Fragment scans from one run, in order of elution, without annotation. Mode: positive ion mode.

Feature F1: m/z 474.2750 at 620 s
big peaks (> 50 %): [254.050	277.070	351.138	433.287	434.216]
mid-size peaks (15–50 %): [252.178	345.155	346.824	351.167	446.242]

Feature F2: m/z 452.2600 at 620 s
big peaks (> 50 %): [371.164]
mid-size peaks (15–50 %): [370.356]
small peaks (≤ 15 %): [117.048	139.013	175.034	190.121	203.923	249.182	252.079	411.168]

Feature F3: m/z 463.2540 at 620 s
big peaks (> 50 %): [80.954	102.069	187.157	250.188	263.059	347.164	347.293	375.123	427.321]
mid-size peaks (15–50 %): [445.299]

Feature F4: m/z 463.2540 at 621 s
big peaks (> 50 %): [206.058	381.172	396.324	409.975	422.252	425.237	427.315	434.840	435.343]
mid-size peaks (15–50 %): [268.142]

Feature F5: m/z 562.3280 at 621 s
big peaks (> 50 %): [136.047	217.047	248.210	270.204	311.155	401.233	401.339	485.784	525.452	529.825]

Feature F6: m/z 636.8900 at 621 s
big peaks (> 50 %): [636.897]
small peaks (≤ 15 %): [267.108	312.258	327.000	351.185	360.358	464.274	533.803	534.063	631.907]

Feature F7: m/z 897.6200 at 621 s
big peaks (> 50 %): [897.611]
mid-size peaks (15–50 %): [175.104	188.110	666.809]
small peaks (≤ 15 %): [210.089	416.021	760.948	804.355	850.996	889.690]

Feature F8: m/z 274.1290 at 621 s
big peaks (> 50 %): [106.090	173.076	232.130	259.130	259.143	260.135]
mid-size peaks (15–50 %): [77.039	93.061	209.121	217.095]

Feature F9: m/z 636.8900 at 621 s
big peaks (> 50 %): [258.825	275.241	323.155	577.861	611.126	624.941]
mid-size peaks (15–50 %): [59.051	339.045	350.099	393.213]

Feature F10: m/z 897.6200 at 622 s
big peaks (> 50 %): [897.617]
small peaks (≤ 15 %): [453.214	550.684	604.106	642.298	706.401	733.951	778.650	812.450	869.485]

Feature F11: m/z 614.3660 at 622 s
big peaks (> 50 %): [242.860	376.321	385.169	407.174	415.254	421.188	456.343	532.734	591.857	592.025]

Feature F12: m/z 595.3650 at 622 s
big peaks (> 50 %): [595.369]
small peaks (≤ 15 %): [209.115	250.907	267.047	311.035	346.356	378.133	379.173	393.203	568.702]

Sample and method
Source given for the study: cover crops
Preparation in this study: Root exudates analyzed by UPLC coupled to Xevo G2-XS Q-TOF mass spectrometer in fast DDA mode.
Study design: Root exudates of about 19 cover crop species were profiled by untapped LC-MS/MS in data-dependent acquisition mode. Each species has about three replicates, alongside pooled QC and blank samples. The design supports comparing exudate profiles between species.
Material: root exudate
Data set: CoverCrop RootExudates LCMS/MS DDA
Keywords: cover crops
